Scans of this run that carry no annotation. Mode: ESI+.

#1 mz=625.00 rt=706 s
peak | Mass | I(rel) [%]
1 | 201.0471 | 17
2 | 279.0938 | 16
3 | 284.2950 | 61
4 | 285.2986 | 10
5 | 554.3708 | 100
6 | 554.8723 | 58
7 | 555.3732 | 20
8 | 576.3846 | 38
9 | 576.8857 | 23
10 | 577.3887 | 9

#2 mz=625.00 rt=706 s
peak | Mass | I(rel) [%]
1 | 100.0762 | 8
2 | 201.0469 | 16
3 | 279.0941 | 16
4 | 284.2953 | 76
5 | 285.2991 | 14
6 | 554.3710 | 100
7 | 554.8732 | 63
8 | 555.3737 | 21
9 | 576.3842 | 33
10 | 576.8867 | 20

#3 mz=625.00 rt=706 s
peak | Mass | I(rel) [%]
1 | 100.0757 | 13
2 | 201.0473 | 10
3 | 279.0950 | 12
4 | 284.2958 | 80
5 | 285.2993 | 14
6 | 554.3727 | 100
7 | 554.8747 | 58
8 | 555.3760 | 19
9 | 576.3865 | 27
10 | 576.8884 | 15

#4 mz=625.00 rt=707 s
peak | Mass | I(rel) [%]
1 | 100.0760 | 6
2 | 201.0469 | 12
3 | 279.0939 | 11
4 | 284.2954 | 76
5 | 285.2993 | 14
6 | 554.3709 | 100
7 | 554.8729 | 58
8 | 555.3739 | 19
9 | 576.3842 | 21
10 | 576.8857 | 13

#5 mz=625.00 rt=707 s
peak | Mass | I(rel) [%]
1 | 100.0761 | 6
2 | 201.0465 | 11
3 | 279.0935 | 11
4 | 284.2954 | 59
5 | 285.2985 | 11
6 | 554.3707 | 100
7 | 554.8726 | 59
8 | 555.3742 | 20
9 | 576.3847 | 20
10 | 576.8858 | 12

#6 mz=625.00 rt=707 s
peak | Mass | I(rel) [%]
1 | 100.0759 | 5
2 | 201.0467 | 11
3 | 279.0936 | 11
4 | 284.2951 | 41
5 | 285.2986 | 7
6 | 554.3709 | 100
7 | 554.8723 | 56
8 | 555.3748 | 19
9 | 576.3845 | 16
10 | 576.8850 | 9

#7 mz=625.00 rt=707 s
peak | Mass | I(rel) [%]
1 | 100.0760 | 5
2 | 201.0466 | 9
3 | 279.0934 | 9
4 | 284.2954 | 28
5 | 554.3706 | 100
6 | 554.8727 | 59
7 | 555.3743 | 20
8 | 555.8766 | 5
9 | 576.3845 | 14
10 | 576.8853 | 8

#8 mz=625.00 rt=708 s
peak | Mass | I(rel) [%]
1 | 100.0764 | 5
2 | 201.0465 | 8
3 | 279.0944 | 8
4 | 284.2956 | 16
5 | 554.3707 | 100
6 | 554.8727 | 58
7 | 555.3740 | 20
8 | 555.8740 | 5
9 | 576.3833 | 10
10 | 576.8854 | 7

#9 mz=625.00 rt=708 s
peak | Mass | I(rel) [%]
1 | 100.0764 | 4
2 | 201.0468 | 8
3 | 279.0940 | 8
4 | 284.2952 | 7
5 | 554.3708 | 100
6 | 554.8725 | 58
7 | 555.3734 | 19
8 | 555.8747 | 5
9 | 576.3842 | 9
10 | 576.8857 | 5

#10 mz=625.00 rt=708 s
peak | Mass | I(rel) [%]
1 | 117.0919 | 4
2 | 201.0469 | 8
3 | 279.0942 | 8
4 | 554.3710 | 100
5 | 554.8726 | 59
6 | 555.3736 | 20
7 | 555.8749 | 4
8 | 573.4724 | 6
9 | 576.3842 | 8
10 | 576.8860 | 5

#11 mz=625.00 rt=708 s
peak | Mass | I(rel) [%]
1 | 100.0760 | 4
2 | 201.0466 | 8
3 | 279.0939 | 8
4 | 502.3308 | 4
5 | 554.3709 | 100
6 | 554.8729 | 59
7 | 555.3735 | 19
8 | 555.8759 | 5
9 | 573.4712 | 8
10 | 576.3837 | 5

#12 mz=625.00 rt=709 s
peak | Mass | I(rel) [%]
1 | 100.0758 | 4
2 | 117.0912 | 4
3 | 201.0465 | 8
4 | 279.0941 | 7
5 | 554.3701 | 100
6 | 554.8725 | 61
7 | 555.3726 | 19
8 | 555.8739 | 5
9 | 573.4711 | 12
10 | 576.3831 | 6

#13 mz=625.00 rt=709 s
peak | Mass | I(rel) [%]
1 | 117.0915 | 3
2 | 201.0470 | 7
3 | 279.0942 | 7
4 | 502.3295 | 3
5 | 554.3708 | 100
6 | 554.8728 | 59
7 | 555.3735 | 19
8 | 555.8745 | 4
9 | 573.4717 | 12
10 | 576.3845 | 4

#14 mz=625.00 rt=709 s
peak | Mass | I(rel) [%]
1 | 100.0760 | 4
2 | 201.0471 | 8
3 | 279.0935 | 8
4 | 554.3708 | 100
5 | 554.8727 | 58
6 | 555.3738 | 20
7 | 555.8759 | 5
8 | 573.4719 | 11
9 | 574.4742 | 3
10 | 576.3849 | 4

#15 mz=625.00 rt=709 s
peak | Mass | I(rel) [%]
1 | 100.0761 | 4
2 | 117.0908 | 3
3 | 201.0468 | 7
4 | 279.0940 | 7
5 | 554.3707 | 100
6 | 554.8729 | 60
7 | 555.3737 | 20
8 | 555.8755 | 5
9 | 573.4713 | 9
10 | 590.3815 | 3

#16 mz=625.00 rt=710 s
peak | Mass | I(rel) [%]
1 | 100.0762 | 4
2 | 117.0910 | 3
3 | 201.0469 | 8
4 | 279.0938 | 7
5 | 539.3485 | 3
6 | 554.3709 | 100
7 | 554.8728 | 61
8 | 555.3734 | 20
9 | 555.8734 | 5
10 | 573.4717 | 6

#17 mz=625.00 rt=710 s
peak | Mass | I(rel) [%]
1 | 100.0755 | 4
2 | 117.0917 | 4
3 | 201.0468 | 7
4 | 279.0937 | 7
5 | 539.3472 | 3
6 | 554.3708 | 100
7 | 554.8726 | 60
8 | 555.3728 | 21
9 | 555.8737 | 6
10 | 573.4717 | 4

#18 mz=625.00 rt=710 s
peak | Mass | I(rel) [%]
1 | 100.0763 | 4
2 | 117.0915 | 4
3 | 175.1333 | 3
4 | 201.0471 | 8
5 | 279.0938 | 8
6 | 539.3464 | 3
7 | 554.3711 | 100
8 | 554.8729 | 61
9 | 555.3734 | 21
10 | 555.8746 | 6

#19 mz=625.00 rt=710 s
peak | Mass | I(rel) [%]
1 | 100.0759 | 4
2 | 117.0908 | 3
3 | 201.0469 | 7
4 | 279.0940 | 8
5 | 443.3342 | 3
6 | 517.3372 | 4
7 | 554.3708 | 100
8 | 554.8724 | 61
9 | 555.3730 | 20
10 | 555.8743 | 5

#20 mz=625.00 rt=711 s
peak | Mass | I(rel) [%]
1 | 100.0758 | 4
2 | 117.0921 | 4
3 | 201.0463 | 7
4 | 279.0938 | 7
5 | 517.3361 | 4
6 | 539.3466 | 3
7 | 554.3704 | 100
8 | 554.8725 | 60
9 | 555.3728 | 20
10 | 555.8747 | 5

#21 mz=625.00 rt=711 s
peak | Mass | I(rel) [%]
1 | 100.0764 | 4
2 | 117.0915 | 4
3 | 201.0469 | 8
4 | 279.0938 | 8
5 | 517.3362 | 5
6 | 554.3708 | 100
7 | 554.8729 | 58
8 | 555.3733 | 21
9 | 555.8753 | 5
10 | 559.1316 | 4

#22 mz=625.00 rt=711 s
peak | Mass | I(rel) [%]
1 | 100.0755 | 4
2 | 201.0470 | 8
3 | 279.0938 | 8
4 | 517.3368 | 6
5 | 554.3710 | 100
6 | 554.8729 | 60
7 | 555.3734 | 20
8 | 555.8745 | 5
9 | 559.1312 | 8
10 | 560.1339 | 3

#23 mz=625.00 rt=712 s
peak | Mass | I(rel) [%]
1 | 201.0471 | 9
2 | 279.0941 | 9
3 | 517.3353 | 7
4 | 554.3710 | 100
5 | 554.8729 | 58
6 | 555.3748 | 21
7 | 555.8754 | 5
8 | 559.1320 | 17
9 | 560.1343 | 8
10 | 561.1317 | 5

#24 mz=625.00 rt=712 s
peak | Mass | I(rel) [%]
1 | 201.0466 | 9
2 | 279.0942 | 9
3 | 517.3361 | 9
4 | 554.3710 | 100
5 | 554.8729 | 60
6 | 555.3743 | 20
7 | 555.8742 | 5
8 | 559.1321 | 31
9 | 560.1329 | 15
10 | 561.1304 | 10

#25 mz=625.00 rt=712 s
peak | Mass | I(rel) [%]
1 | 201.0471 | 9
2 | 279.0941 | 10
3 | 517.3353 | 10
4 | 554.3714 | 100
5 | 554.8729 | 58
6 | 555.3741 | 20
7 | 559.1319 | 53
8 | 560.1324 | 25
9 | 561.1303 | 17
10 | 562.1310 | 6

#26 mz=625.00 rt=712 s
peak | Mass | I(rel) [%]
1 | 201.0468 | 10
2 | 279.0935 | 11
3 | 517.3348 | 12
4 | 554.3710 | 100
5 | 554.8729 | 59
6 | 555.3735 | 20
7 | 559.1319 | 82
8 | 560.1328 | 40
9 | 561.1304 | 29
10 | 562.1310 | 9

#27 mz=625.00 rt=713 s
peak | Mass | I(rel) [%]
1 | 266.9997 | 10
2 | 281.0514 | 10
3 | 517.3358 | 13
4 | 554.3710 | 86
5 | 554.8729 | 50
6 | 555.3736 | 16
7 | 559.1317 | 100
8 | 560.1324 | 47
9 | 561.1310 | 34
10 | 562.1317 | 11

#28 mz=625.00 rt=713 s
peak | Mass | I(rel) [%]
1 | 266.9998 | 11
2 | 355.0706 | 11
3 | 517.3351 | 11
4 | 554.3711 | 71
5 | 554.8730 | 41
6 | 555.3731 | 14
7 | 559.1318 | 100
8 | 560.1323 | 48
9 | 561.1305 | 35
10 | 562.1301 | 12

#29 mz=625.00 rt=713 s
peak | Mass | I(rel) [%]
1 | 266.9998 | 11
2 | 355.0704 | 11
3 | 517.3339 | 11
4 | 554.3709 | 60
5 | 554.8728 | 35
6 | 555.3740 | 11
7 | 559.1318 | 100
8 | 560.1323 | 48
9 | 561.1308 | 35
10 | 562.1310 | 11

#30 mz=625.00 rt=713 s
peak | Mass | I(rel) [%]
1 | 267.0004 | 11
2 | 355.0704 | 10
3 | 517.3362 | 12
4 | 554.3715 | 54
5 | 554.8729 | 31
6 | 555.3740 | 10
7 | 559.1321 | 100
8 | 560.1324 | 49
9 | 561.1309 | 34
10 | 562.1304 | 11

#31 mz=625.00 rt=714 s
peak | Mass | I(rel) [%]
1 | 267.0001 | 10
2 | 281.0515 | 9
3 | 355.0703 | 10
4 | 517.3347 | 13
5 | 554.3715 | 52
6 | 554.8729 | 29
7 | 559.1321 | 100
8 | 560.1326 | 48
9 | 561.1309 | 34
10 | 562.1312 | 11

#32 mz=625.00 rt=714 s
peak | Mass | I(rel) [%]
1 | 267.0000 | 11
2 | 494.5674 | 13
3 | 517.3358 | 15
4 | 554.3714 | 53
5 | 554.8731 | 31
6 | 555.3740 | 10
7 | 559.1321 | 100
8 | 560.1329 | 49
9 | 561.1307 | 34
10 | 562.1313 | 11

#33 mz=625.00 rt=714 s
peak | Mass | I(rel) [%]
1 | 494.5663 | 18
2 | 517.3345 | 18
3 | 517.8359 | 10
4 | 554.3710 | 59
5 | 554.8724 | 35
6 | 555.3733 | 11
7 | 559.1315 | 100
8 | 560.1319 | 49
9 | 561.1303 | 35
10 | 562.1305 | 12

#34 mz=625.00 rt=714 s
peak | Mass | I(rel) [%]
1 | 201.0466 | 13
2 | 279.0940 | 12
3 | 494.5666 | 21
4 | 517.3346 | 22
5 | 554.3709 | 65
6 | 554.8730 | 39
7 | 555.3739 | 12
8 | 559.1318 | 100
9 | 560.1323 | 47
10 | 561.1301 | 33

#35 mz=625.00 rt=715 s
peak | Mass | I(rel) [%]
1 | 201.0467 | 21
2 | 279.0939 | 19
3 | 494.5661 | 26
4 | 517.3340 | 30
5 | 517.8367 | 16
6 | 554.3706 | 86
7 | 554.8731 | 50
8 | 559.1316 | 100
9 | 560.1324 | 47
10 | 561.1306 | 35

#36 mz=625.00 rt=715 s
peak | Mass | I(rel) [%]
1 | 201.0465 | 24
2 | 279.0935 | 21
3 | 494.5665 | 27
4 | 517.3353 | 40
5 | 517.8362 | 20
6 | 554.3709 | 100
7 | 554.8718 | 56
8 | 559.1311 | 83
9 | 560.1321 | 38
10 | 561.1301 | 27

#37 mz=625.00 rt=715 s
peak | Mass | I(rel) [%]
1 | 201.0468 | 24
2 | 279.0938 | 23
3 | 494.5668 | 23
4 | 517.3347 | 45
5 | 517.8362 | 22
6 | 554.3710 | 100
7 | 554.8721 | 55
8 | 555.3735 | 19
9 | 559.1318 | 57
10 | 560.1324 | 26

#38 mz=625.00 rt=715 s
peak | Mass | I(rel) [%]
1 | 201.0468 | 28
2 | 279.0938 | 29
3 | 458.3027 | 21
4 | 494.5664 | 21
5 | 517.3343 | 46
6 | 517.8364 | 25
7 | 554.3707 | 100
8 | 554.8726 | 55
9 | 555.3742 | 18
10 | 559.1312 | 31

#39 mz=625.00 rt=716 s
peak | Mass | I(rel) [%]
1 | 100.0760 | 19
2 | 201.0468 | 35
3 | 279.0941 | 34
4 | 458.3030 | 29
5 | 517.3349 | 51
6 | 517.8357 | 28
7 | 554.3707 | 100
8 | 554.8727 | 65
9 | 555.3753 | 19
10 | 559.1304 | 18

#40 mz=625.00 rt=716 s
peak | Mass | I(rel) [%]
1 | 100.0760 | 25
2 | 201.0466 | 37
3 | 279.0940 | 33
4 | 310.3109 | 28
5 | 458.3025 | 32
6 | 517.3349 | 51
7 | 517.8360 | 27
8 | 554.3700 | 100
9 | 554.8723 | 59
10 | 555.3748 | 19

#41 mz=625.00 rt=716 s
peak | Mass | I(rel) [%]
1 | 100.0763 | 32
2 | 201.0466 | 48
3 | 275.2742 | 26
4 | 279.0936 | 48
5 | 310.3109 | 45
6 | 458.3043 | 41
7 | 517.3350 | 52
8 | 517.8364 | 26
9 | 554.3701 | 100
10 | 554.8726 | 59

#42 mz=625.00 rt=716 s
peak | Mass | I(rel) [%]
1 | 100.0763 | 39
2 | 135.1175 | 37
3 | 201.0464 | 49
4 | 275.2738 | 36
5 | 279.0935 | 48
6 | 310.3112 | 66
7 | 458.3023 | 47
8 | 517.3362 | 56
9 | 554.3702 | 100
10 | 554.8730 | 54

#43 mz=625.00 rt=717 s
peak | Mass | I(rel) [%]
1 | 97.1015 | 43
2 | 135.1176 | 45
3 | 201.0465 | 67
4 | 275.2735 | 44
5 | 279.0938 | 73
6 | 310.3110 | 86
7 | 458.3033 | 54
8 | 517.3348 | 54
9 | 554.3707 | 100
10 | 554.8722 | 54

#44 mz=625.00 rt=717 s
peak | Mass | I(rel) [%]
1 | 135.1169 | 52
2 | 201.0471 | 71
3 | 275.2743 | 54
4 | 279.0942 | 66
5 | 310.3113 | 97
6 | 458.3022 | 63
7 | 517.3346 | 54
8 | 554.3705 | 100
9 | 554.8723 | 55
10 | 603.4444 | 52

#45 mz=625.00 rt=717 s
peak | Mass | I(rel) [%]
1 | 97.1017 | 56
2 | 100.0760 | 58
3 | 135.1168 | 58
4 | 201.0465 | 76
5 | 275.2744 | 55
6 | 279.0943 | 77
7 | 310.3116 | 100
8 | 458.3036 | 87
9 | 554.3705 | 98
10 | 603.4450 | 81

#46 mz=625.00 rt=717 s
peak | Mass | I(rel) [%]
1 | 100.0760 | 59
2 | 201.0468 | 87
3 | 279.0940 | 87
4 | 310.3102 | 81
5 | 458.3031 | 83
6 | 517.3356 | 51
7 | 554.3702 | 100
8 | 554.8728 | 53
9 | 559.4175 | 79
10 | 603.4440 | 98

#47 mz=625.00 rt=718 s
peak | Mass | I(rel) [%]
1 | 201.0468 | 81
2 | 279.0939 | 86
3 | 310.3106 | 49
4 | 427.3395 | 62
5 | 458.3037 | 84
6 | 471.3672 | 62
7 | 515.3920 | 70
8 | 554.3701 | 79
9 | 559.4182 | 91
10 | 603.4454 | 100

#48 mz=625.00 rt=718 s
peak | Mass | I(rel) [%]
1 | 201.0468 | 86
2 | 279.0934 | 79
3 | 383.3130 | 53
4 | 427.3389 | 89
5 | 458.3029 | 87
6 | 471.3659 | 96
7 | 515.3928 | 100
8 | 554.3710 | 78
9 | 559.4180 | 96
10 | 603.4446 | 89

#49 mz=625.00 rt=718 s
peak | Mass | I(rel) [%]
1 | 201.0465 | 72
2 | 279.0938 | 72
3 | 383.3123 | 47
4 | 427.3387 | 87
5 | 458.3018 | 64
6 | 471.3652 | 100
7 | 515.3915 | 94
8 | 554.3695 | 49
9 | 559.4172 | 88
10 | 603.4434 | 62

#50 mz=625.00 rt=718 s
peak | Mass | I(rel) [%]
1 | 201.0465 | 53
2 | 279.0941 | 56
3 | 383.3127 | 38
4 | 427.3395 | 90
5 | 458.3026 | 50
6 | 471.3655 | 100
7 | 515.3919 | 88
8 | 559.4183 | 71
9 | 603.4449 | 41
10 | 605.4049 | 37

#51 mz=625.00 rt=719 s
peak | Mass | I(rel) [%]
1 | 201.0470 | 56
2 | 279.0940 | 49
3 | 383.3136 | 34
4 | 427.3396 | 81
5 | 458.3017 | 43
6 | 471.3649 | 100
7 | 515.3919 | 83
8 | 554.3704 | 31
9 | 559.4181 | 51
10 | 605.4054 | 40

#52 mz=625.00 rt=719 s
peak | Mass | I(rel) [%]
1 | 201.0468 | 48
2 | 279.0938 | 45
3 | 383.3133 | 28
4 | 427.3395 | 80
5 | 458.3015 | 39
6 | 471.3655 | 100
7 | 515.3917 | 74
8 | 554.3714 | 30
9 | 559.4185 | 39
10 | 605.4050 | 45

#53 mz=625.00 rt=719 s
peak | Mass | I(rel) [%]
1 | 100.0761 | 33
2 | 201.0465 | 56
3 | 279.0938 | 65
4 | 427.3390 | 80
5 | 458.3026 | 40
6 | 471.3654 | 100
7 | 515.3920 | 66
8 | 559.4190 | 34
9 | 605.4039 | 56
10 | 605.9064 | 35

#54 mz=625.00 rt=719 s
peak | Mass | I(rel) [%]
1 | 100.0760 | 40
2 | 201.0466 | 89
3 | 279.0940 | 81
4 | 427.3393 | 76
5 | 458.3037 | 47
6 | 471.3661 | 100
7 | 515.3926 | 60
8 | 554.3693 | 33
9 | 605.4043 | 83
10 | 605.9073 | 51

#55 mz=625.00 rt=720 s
peak | Mass | I(rel) [%]
1 | 100.0761 | 40
2 | 201.0472 | 87
3 | 279.0938 | 89
4 | 427.3392 | 55
5 | 458.3025 | 44
6 | 471.3665 | 76
7 | 515.3929 | 43
8 | 554.3697 | 38
9 | 605.4052 | 100
10 | 605.9061 | 63

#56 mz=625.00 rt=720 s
peak | Mass | I(rel) [%]
1 | 100.0755 | 35
2 | 201.0463 | 73
3 | 279.0934 | 70
4 | 284.2951 | 56
5 | 427.3399 | 33
6 | 458.3026 | 30
7 | 471.3669 | 45
8 | 583.3915 | 35
9 | 605.4041 | 100
10 | 605.9068 | 59

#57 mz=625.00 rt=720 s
peak | Mass | I(rel) [%]
1 | 100.0760 | 32
2 | 201.0467 | 73
3 | 279.0941 | 70
4 | 284.2957 | 100
5 | 458.3026 | 24
6 | 471.3661 | 26
7 | 554.3718 | 22
8 | 583.3914 | 39
9 | 605.4047 | 93
10 | 605.9061 | 60

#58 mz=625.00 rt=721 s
peak | Mass | I(rel) [%]
1 | 100.0763 | 19
2 | 124.0873 | 13
3 | 201.0463 | 35
4 | 279.0940 | 34
5 | 284.2956 | 100
6 | 285.2981 | 17
7 | 583.3911 | 23
8 | 583.8932 | 15
9 | 605.4043 | 56
10 | 605.9057 | 33

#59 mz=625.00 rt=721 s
peak | Mass | I(rel) [%]
1 | 100.0760 | 10
2 | 201.0471 | 22
3 | 279.0934 | 24
4 | 284.2951 | 100
5 | 285.2991 | 19
6 | 583.3904 | 18
7 | 583.8934 | 13
8 | 605.4042 | 35
9 | 605.9067 | 24
10 | 606.4105 | 9

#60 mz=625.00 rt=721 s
peak | Mass | I(rel) [%]
1 | 100.0762 | 8
2 | 201.0469 | 13
3 | 279.0937 | 14
4 | 284.2956 | 100
5 | 285.2989 | 19
6 | 583.3914 | 18
7 | 583.8945 | 10
8 | 605.4045 | 28
9 | 605.9064 | 18
10 | 606.4084 | 6

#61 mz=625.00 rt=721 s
peak | Mass | I(rel) [%]
1 | 100.0758 | 6
2 | 201.0463 | 12
3 | 279.0938 | 12
4 | 284.2952 | 100
5 | 285.2986 | 19
6 | 583.3908 | 15
7 | 583.8915 | 10
8 | 605.4053 | 24
9 | 605.9071 | 15
10 | 606.4081 | 6

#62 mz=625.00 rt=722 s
peak | Mass | I(rel) [%]
1 | 100.0759 | 5
2 | 201.0464 | 11
3 | 279.0933 | 10
4 | 284.2950 | 100
5 | 285.2985 | 18
6 | 583.3908 | 23
7 | 583.8926 | 13
8 | 605.4045 | 25
9 | 605.9055 | 14
10 | 606.4075 | 5

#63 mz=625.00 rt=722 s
peak | Mass | I(rel) [%]
1 | 100.0760 | 7
2 | 201.0466 | 13
3 | 279.0938 | 12
4 | 284.2949 | 100
5 | 285.2988 | 18
6 | 583.3911 | 30
7 | 583.8932 | 19
8 | 605.4044 | 29
9 | 605.9068 | 19
10 | 606.4086 | 7

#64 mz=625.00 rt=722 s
peak | Mass | I(rel) [%]
1 | 201.0465 | 17
2 | 279.0937 | 17
3 | 284.2952 | 100
4 | 285.2984 | 19
5 | 583.3909 | 48
6 | 583.8934 | 30
7 | 584.3940 | 10
8 | 605.4041 | 40
9 | 605.9070 | 25
10 | 606.4091 | 9

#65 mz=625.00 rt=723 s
peak | Mass | I(rel) [%]
1 | 201.0462 | 30
2 | 279.0934 | 30
3 | 284.2949 | 100
4 | 285.2979 | 15
5 | 583.3909 | 85
6 | 583.8923 | 53
7 | 584.3930 | 17
8 | 605.4047 | 62
9 | 605.9061 | 39
10 | 606.4075 | 14

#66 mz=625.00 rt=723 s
peak | Mass | I(rel) [%]
1 | 100.0759 | 13
2 | 201.0464 | 28
3 | 279.0933 | 25
4 | 284.2947 | 56
5 | 583.3911 | 100
6 | 583.8930 | 61
7 | 584.3938 | 21
8 | 605.4046 | 59
9 | 605.9067 | 38
10 | 606.4065 | 13

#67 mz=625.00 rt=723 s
peak | Mass | I(rel) [%]
1 | 100.0759 | 12
2 | 201.0464 | 24
3 | 279.0941 | 25
4 | 284.2949 | 22
5 | 583.3918 | 100
6 | 583.8931 | 61
7 | 584.3953 | 22
8 | 605.4048 | 50
9 | 605.9055 | 32
10 | 606.4080 | 11

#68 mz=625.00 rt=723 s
peak | Mass | I(rel) [%]
1 | 100.0756 | 11
2 | 201.0464 | 21
3 | 279.0937 | 21
4 | 553.3625 | 9
5 | 583.3911 | 100
6 | 583.8928 | 64
7 | 584.3953 | 22
8 | 605.4042 | 43
9 | 605.9066 | 27
10 | 606.4084 | 10

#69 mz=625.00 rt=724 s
peak | Mass | I(rel) [%]
1 | 100.0760 | 9
2 | 201.0463 | 16
3 | 279.0943 | 18
4 | 553.3625 | 11
5 | 583.3915 | 100
6 | 583.8937 | 62
7 | 584.3948 | 21
8 | 605.4055 | 36
9 | 605.9069 | 22
10 | 606.4081 | 8

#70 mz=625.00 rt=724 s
peak | Mass | I(rel) [%]
1 | 100.0759 | 8
2 | 201.0470 | 17
3 | 279.0941 | 16
4 | 553.3644 | 9
5 | 583.3915 | 100
6 | 583.8932 | 66
7 | 584.3953 | 22
8 | 605.4056 | 33
9 | 605.9062 | 19
10 | 606.4072 | 7

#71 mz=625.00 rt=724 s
peak | Mass | I(rel) [%]
1 | 100.0761 | 7
2 | 201.0466 | 15
3 | 279.0936 | 16
4 | 553.3628 | 8
5 | 583.3914 | 100
6 | 583.8934 | 64
7 | 584.3944 | 22
8 | 605.4047 | 27
9 | 605.9067 | 16
10 | 606.4088 | 7

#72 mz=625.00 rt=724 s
peak | Mass | I(rel) [%]
1 | 100.0758 | 6
2 | 201.0465 | 13
3 | 279.0939 | 13
4 | 553.3629 | 7
5 | 583.3917 | 100
6 | 583.8932 | 63
7 | 584.3948 | 22
8 | 584.8982 | 6
9 | 605.4042 | 22
10 | 605.9069 | 14

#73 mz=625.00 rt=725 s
peak | Mass | I(rel) [%]
1 | 100.0761 | 6
2 | 201.0466 | 13
3 | 279.0934 | 14
4 | 553.3621 | 6
5 | 583.3915 | 100
6 | 583.8933 | 62
7 | 584.3949 | 21
8 | 584.8953 | 5
9 | 605.4034 | 17
10 | 605.9056 | 12

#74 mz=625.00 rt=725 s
peak | Mass | I(rel) [%]
1 | 100.0763 | 5
2 | 201.0467 | 11
3 | 279.0938 | 11
4 | 531.3527 | 6
5 | 583.3916 | 100
6 | 583.8932 | 62
7 | 584.3947 | 22
8 | 584.8969 | 6
9 | 605.4045 | 14
10 | 605.9058 | 9

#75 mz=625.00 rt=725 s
peak | Mass | I(rel) [%]
1 | 100.0761 | 5
2 | 201.0470 | 12
3 | 279.0939 | 12
4 | 531.3518 | 6
5 | 583.3915 | 100
6 | 583.8940 | 63
7 | 584.3960 | 23
8 | 584.8959 | 6
9 | 605.4039 | 13
10 | 605.9064 | 8

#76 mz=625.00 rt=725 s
peak | Mass | I(rel) [%]
1 | 100.0761 | 5
2 | 201.0466 | 11
3 | 279.0928 | 10
4 | 531.3516 | 5
5 | 583.3911 | 100
6 | 583.8934 | 62
7 | 584.3955 | 22
8 | 584.8977 | 6
9 | 605.4047 | 11
10 | 605.9053 | 7

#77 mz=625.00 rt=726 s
peak | Mass | I(rel) [%]
1 | 100.0759 | 5
2 | 201.0469 | 9
3 | 279.0932 | 10
4 | 531.3530 | 7
5 | 583.3912 | 100
6 | 583.8932 | 62
7 | 584.3937 | 22
8 | 584.8962 | 5
9 | 605.4042 | 8
10 | 605.9073 | 6

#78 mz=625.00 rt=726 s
peak | Mass | I(rel) [%]
1 | 100.0765 | 5
2 | 201.0464 | 8
3 | 279.0940 | 9
4 | 531.3517 | 5
5 | 583.3916 | 100
6 | 583.8932 | 62
7 | 584.3954 | 21
8 | 584.8961 | 5
9 | 605.4058 | 8
10 | 605.9072 | 4

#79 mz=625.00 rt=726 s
peak | Mass | I(rel) [%]
1 | 100.0757 | 4
2 | 117.0914 | 4
3 | 201.0464 | 8
4 | 279.0938 | 8
5 | 531.3516 | 6
6 | 583.3915 | 100
7 | 583.8932 | 64
8 | 584.3939 | 21
9 | 584.8965 | 6
10 | 605.4055 | 6

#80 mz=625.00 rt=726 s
peak | Mass | I(rel) [%]
1 | 100.0760 | 4
2 | 117.0914 | 4
3 | 201.0467 | 9
4 | 279.0941 | 9
5 | 531.3511 | 6
6 | 583.3917 | 100
7 | 583.8931 | 63
8 | 584.3952 | 22
9 | 584.8975 | 6
10 | 605.4059 | 6

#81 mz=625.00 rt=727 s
peak | Mass | I(rel) [%]
1 | 100.0760 | 5
2 | 117.0914 | 4
3 | 201.0468 | 8
4 | 279.0936 | 9
5 | 531.3520 | 5
6 | 583.3914 | 100
7 | 583.8931 | 63
8 | 584.3949 | 22
9 | 584.8960 | 6
10 | 605.4057 | 4

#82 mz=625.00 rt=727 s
peak | Mass | I(rel) [%]
1 | 100.0762 | 4
2 | 117.0913 | 4
3 | 201.0471 | 8
4 | 279.0941 | 8
5 | 531.3519 | 5
6 | 583.3919 | 100
7 | 583.8937 | 64
8 | 584.3953 | 23
9 | 584.8971 | 6
10 | 605.4059 | 4

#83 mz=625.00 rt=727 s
peak | Mass | I(rel) [%]
1 | 100.0764 | 4
2 | 117.0911 | 4
3 | 201.0467 | 9
4 | 279.0939 | 9
5 | 531.3523 | 4
6 | 568.3677 | 3
7 | 583.3912 | 100
8 | 583.8932 | 64
9 | 584.3947 | 21
10 | 584.8957 | 6

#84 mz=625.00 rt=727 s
peak | Mass | I(rel) [%]
1 | 100.0760 | 4
2 | 117.0910 | 4
3 | 201.0465 | 8
4 | 279.0940 | 8
5 | 443.3352 | 3
6 | 531.3521 | 4
7 | 583.3909 | 100
8 | 583.8929 | 62
9 | 584.3945 | 21
10 | 584.8971 | 6

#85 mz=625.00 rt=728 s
peak | Mass | I(rel) [%]
1 | 100.0759 | 4
2 | 117.0915 | 4
3 | 201.0468 | 8
4 | 279.0937 | 8
5 | 531.3527 | 3
6 | 546.3564 | 3
7 | 583.3917 | 100
8 | 583.8932 | 61
9 | 584.3951 | 21
10 | 584.8975 | 6

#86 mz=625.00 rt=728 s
peak | Mass | I(rel) [%]
1 | 100.0762 | 4
2 | 117.0911 | 4
3 | 201.0469 | 9
4 | 279.0937 | 8
5 | 319.3011 | 4
6 | 546.3558 | 4
7 | 583.3915 | 100
8 | 583.8935 | 64
9 | 584.3944 | 22
10 | 584.8963 | 6

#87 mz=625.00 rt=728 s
peak | Mass | I(rel) [%]
1 | 95.0861 | 4
2 | 100.0762 | 4
3 | 201.0466 | 8
4 | 279.0938 | 9
5 | 319.2998 | 6
6 | 546.3545 | 5
7 | 583.3915 | 100
8 | 583.8937 | 64
9 | 584.3955 | 23
10 | 584.8962 | 5

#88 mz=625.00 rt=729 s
peak | Mass | I(rel) [%]
1 | 95.0857 | 5
2 | 100.0760 | 5
3 | 201.0468 | 10
4 | 279.0938 | 9
5 | 319.2991 | 8
6 | 546.3549 | 6
7 | 583.3914 | 100
8 | 583.8933 | 64
9 | 584.3948 | 21
10 | 584.8957 | 6

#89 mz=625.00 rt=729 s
peak | Mass | I(rel) [%]
1 | 95.0856 | 6
2 | 201.0467 | 10
3 | 279.0943 | 10
4 | 319.3007 | 11
5 | 522.5977 | 6
6 | 546.3555 | 7
7 | 583.3913 | 100
8 | 583.8932 | 65
9 | 584.3941 | 22
10 | 584.8962 | 5

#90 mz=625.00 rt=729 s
peak | Mass | I(rel) [%]
1 | 95.0856 | 6
2 | 201.0466 | 11
3 | 279.0938 | 12
4 | 319.3004 | 11
5 | 522.5971 | 18
6 | 523.6003 | 6
7 | 546.3555 | 8
8 | 583.3912 | 100
9 | 583.8928 | 60
10 | 584.3942 | 21

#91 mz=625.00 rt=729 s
peak | Mass | I(rel) [%]
1 | 201.0466 | 10
2 | 279.0941 | 9
3 | 319.2996 | 9
4 | 522.5974 | 38
5 | 523.6003 | 14
6 | 546.3547 | 10
7 | 546.8574 | 6
8 | 583.3917 | 100
9 | 583.8934 | 63
10 | 584.3943 | 21

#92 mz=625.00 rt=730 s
peak | Mass | I(rel) [%]
1 | 201.0468 | 10
2 | 279.0933 | 10
3 | 319.3009 | 6
4 | 522.5973 | 64
5 | 523.6008 | 23
6 | 546.3554 | 11
7 | 546.8581 | 6
8 | 583.3914 | 100
9 | 583.8936 | 62
10 | 584.3939 | 22

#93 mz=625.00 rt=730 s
peak | Mass | I(rel) [%]
1 | 201.0466 | 11
2 | 279.0935 | 11
3 | 522.5975 | 90
4 | 523.6010 | 32
5 | 546.3552 | 14
6 | 546.8566 | 7
7 | 583.3915 | 100
8 | 583.8933 | 61
9 | 584.3945 | 24
10 | 606.3945 | 6

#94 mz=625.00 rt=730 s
peak | Mass | I(rel) [%]
1 | 201.0470 | 10
2 | 279.0940 | 10
3 | 522.5975 | 100
4 | 523.6009 | 36
5 | 546.3554 | 14
6 | 546.8570 | 8
7 | 583.3915 | 90
8 | 583.8935 | 58
9 | 584.3945 | 22
10 | 606.3944 | 9

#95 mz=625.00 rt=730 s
peak | Mass | I(rel) [%]
1 | 201.0466 | 10
2 | 279.0937 | 10
3 | 522.5974 | 100
4 | 523.6006 | 37
5 | 546.3553 | 16
6 | 546.8566 | 9
7 | 583.3911 | 88
8 | 583.8928 | 53
9 | 584.3923 | 24
10 | 606.3946 | 14

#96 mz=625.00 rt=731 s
peak | Mass | I(rel) [%]
1 | 201.0470 | 13
2 | 279.0936 | 12
3 | 522.5974 | 100
4 | 523.6008 | 36
5 | 546.3551 | 18
6 | 583.3912 | 91
7 | 583.8937 | 56
8 | 584.3916 | 27
9 | 606.3951 | 19
10 | 606.8963 | 11

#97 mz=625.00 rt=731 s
peak | Mass | I(rel) [%]
1 | 201.0463 | 14
2 | 279.0936 | 14
3 | 522.5970 | 100
4 | 523.6005 | 37
5 | 546.3546 | 23
6 | 583.3908 | 97
7 | 583.8929 | 61
8 | 584.3905 | 33
9 | 606.3942 | 25
10 | 606.8966 | 16

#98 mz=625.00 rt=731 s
peak | Mass | I(rel) [%]
1 | 522.5972 | 87
2 | 523.6010 | 31
3 | 546.3545 | 25
4 | 546.8563 | 14
5 | 583.3912 | 100
6 | 583.8932 | 61
7 | 584.3890 | 38
8 | 584.8871 | 15
9 | 606.3934 | 28
10 | 606.8959 | 17

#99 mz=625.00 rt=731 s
peak | Mass | I(rel) [%]
1 | 201.0467 | 16
2 | 522.5974 | 80
3 | 523.6006 | 29
4 | 546.3544 | 29
5 | 583.3914 | 100
6 | 583.8931 | 64
7 | 584.3881 | 47
8 | 584.8873 | 20
9 | 606.3945 | 32
10 | 606.8956 | 19

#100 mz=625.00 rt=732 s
peak | Mass | I(rel) [%]
1 | 279.0937 | 18
2 | 522.5974 | 69
3 | 523.6007 | 24
4 | 546.3547 | 31
5 | 583.3915 | 100
6 | 583.8934 | 64
7 | 584.3869 | 52
8 | 584.8860 | 25
9 | 606.3948 | 29
10 | 606.8964 | 18

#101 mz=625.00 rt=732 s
peak | Mass | I(rel) [%]
1 | 279.0937 | 18
2 | 522.5974 | 56
3 | 523.6013 | 21
4 | 546.3552 | 33
5 | 562.3690 | 20
6 | 583.3911 | 100
7 | 583.8936 | 62
8 | 584.3869 | 56
9 | 584.8861 | 28
10 | 606.3951 | 26

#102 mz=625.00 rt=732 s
peak | Mass | I(rel) [%]
1 | 522.5972 | 50
2 | 523.6010 | 19
3 | 546.3548 | 35
4 | 546.8568 | 19
5 | 562.3679 | 27
6 | 583.3911 | 100
7 | 583.8930 | 60
8 | 584.3862 | 58
9 | 584.8849 | 26
10 | 606.3940 | 18

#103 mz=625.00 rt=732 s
peak | Mass | I(rel) [%]
1 | 201.0464 | 21
2 | 522.5972 | 45
3 | 546.3555 | 34
4 | 546.8566 | 21
5 | 562.3676 | 35
6 | 562.8698 | 23
7 | 583.3918 | 100
8 | 583.8935 | 63
9 | 584.3865 | 56
10 | 584.8851 | 25

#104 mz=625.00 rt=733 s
peak | Mass | I(rel) [%]
1 | 279.0940 | 23
2 | 487.3265 | 21
3 | 522.5975 | 39
4 | 546.3556 | 37
5 | 562.3681 | 39
6 | 562.8705 | 25
7 | 583.3918 | 100
8 | 583.8937 | 60
9 | 584.3876 | 50
10 | 584.8859 | 22

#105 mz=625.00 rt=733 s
peak | Mass | I(rel) [%]
1 | 279.0937 | 24
2 | 487.3249 | 26
3 | 522.5973 | 37
4 | 540.3553 | 31
5 | 546.3553 | 39
6 | 562.3676 | 46
7 | 562.8697 | 26
8 | 583.3915 | 100
9 | 583.8926 | 58
10 | 584.3876 | 43

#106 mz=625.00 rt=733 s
peak | Mass | I(rel) [%]
1 | 201.0467 | 28
2 | 279.0940 | 28
3 | 487.3255 | 33
4 | 522.5974 | 34
5 | 540.3544 | 39
6 | 546.3553 | 40
7 | 562.3686 | 45
8 | 583.3914 | 100
9 | 583.8930 | 58
10 | 584.3889 | 36

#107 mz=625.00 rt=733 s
peak | Mass | I(rel) [%]
1 | 201.0460 | 36
2 | 279.0938 | 34
3 | 487.3253 | 46
4 | 522.5976 | 35
5 | 540.3539 | 51
6 | 546.3552 | 42
7 | 562.3690 | 42
8 | 583.3908 | 100
9 | 583.8929 | 62
10 | 584.3903 | 30

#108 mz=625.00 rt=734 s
peak | Mass | I(rel) [%]
1 | 201.0467 | 41
2 | 279.0939 | 41
3 | 487.3256 | 53
4 | 518.3412 | 33
5 | 522.5970 | 33
6 | 540.3547 | 58
7 | 546.3547 | 41
8 | 562.3683 | 32
9 | 583.3907 | 100
10 | 583.8925 | 60

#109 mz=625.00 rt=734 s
peak | Mass | I(rel) [%]
1 | 201.0463 | 45
2 | 279.0937 | 43
3 | 487.3251 | 64
4 | 487.8251 | 31
5 | 518.3420 | 45
6 | 522.5972 | 31
7 | 540.3540 | 50
8 | 546.3549 | 40
9 | 583.3905 | 100
10 | 583.8922 | 58

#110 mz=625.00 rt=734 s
peak | Mass | I(rel) [%]
1 | 201.0471 | 48
2 | 279.0935 | 49
3 | 487.3248 | 74
4 | 487.8259 | 35
5 | 518.3428 | 56
6 | 522.5975 | 29
7 | 540.3553 | 47
8 | 546.3553 | 37
9 | 583.3923 | 100
10 | 583.8925 | 50

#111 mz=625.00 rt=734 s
peak | Mass | I(rel) [%]
1 | 201.0465 | 50
2 | 279.0938 | 50
3 | 487.3250 | 96
4 | 487.8256 | 41
5 | 496.3277 | 31
6 | 518.3420 | 63
7 | 540.3548 | 33
8 | 546.3549 | 38
9 | 583.3917 | 100
10 | 583.8930 | 54

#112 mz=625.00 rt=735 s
peak | Mass | I(rel) [%]
1 | 100.0763 | 29
2 | 201.0467 | 55
3 | 279.0936 | 58
4 | 487.3258 | 100
5 | 487.8257 | 46
6 | 496.3279 | 41
7 | 518.3421 | 55
8 | 546.3542 | 33
9 | 583.3915 | 80
10 | 583.8925 | 47

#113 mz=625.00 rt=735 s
peak | Mass | I(rel) [%]
1 | 100.0759 | 30
2 | 201.0468 | 54
3 | 279.0935 | 53
4 | 487.3249 | 100
5 | 487.8263 | 49
6 | 496.3294 | 47
7 | 518.3430 | 40
8 | 546.3561 | 26
9 | 583.3917 | 66
10 | 583.8931 | 39

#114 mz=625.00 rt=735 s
peak | Mass | I(rel) [%]
1 | 100.0760 | 31
2 | 201.0466 | 57
3 | 279.0940 | 56
4 | 487.3254 | 100
5 | 487.8250 | 47
6 | 496.3286 | 41
7 | 518.3420 | 28
8 | 582.3845 | 20
9 | 583.3918 | 64
10 | 583.8937 | 36

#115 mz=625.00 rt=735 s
peak | Mass | I(rel) [%]
1 | 100.0761 | 27
2 | 124.0873 | 19
3 | 201.0468 | 68
4 | 279.0936 | 71
5 | 474.3150 | 24
6 | 487.3250 | 100
7 | 487.8257 | 47
8 | 496.3282 | 38
9 | 583.3916 | 49
10 | 583.8947 | 27

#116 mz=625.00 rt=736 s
peak | Mass | I(rel) [%]
1 | 100.0756 | 26
2 | 124.0867 | 20
3 | 201.0465 | 52
4 | 279.0938 | 50
5 | 474.3163 | 28
6 | 487.3243 | 100
7 | 487.8250 | 45
8 | 496.3288 | 30
9 | 583.3904 | 43
10 | 583.8932 | 28

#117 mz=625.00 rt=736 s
peak | Mass | I(rel) [%]
1 | 100.0763 | 31
2 | 201.0464 | 63
3 | 279.0934 | 62
4 | 443.3348 | 20
5 | 474.3162 | 29
6 | 487.3249 | 100
7 | 487.8255 | 48
8 | 496.3280 | 22
9 | 583.3904 | 43
10 | 583.8937 | 23

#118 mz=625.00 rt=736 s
peak | Mass | I(rel) [%]
1 | 100.0756 | 28
2 | 124.0869 | 22
3 | 201.0467 | 69
4 | 279.0930 | 64
5 | 443.3346 | 19
6 | 474.3162 | 25
7 | 487.3249 | 100
8 | 487.8253 | 50
9 | 583.3906 | 38
10 | 583.8921 | 20

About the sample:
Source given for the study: cover crops
Study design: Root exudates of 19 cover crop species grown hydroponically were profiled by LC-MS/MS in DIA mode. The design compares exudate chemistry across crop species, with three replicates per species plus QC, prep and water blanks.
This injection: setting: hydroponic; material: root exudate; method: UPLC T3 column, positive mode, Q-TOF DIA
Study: CoverCrop RootExudates LCMS/MS DIA
MassIVE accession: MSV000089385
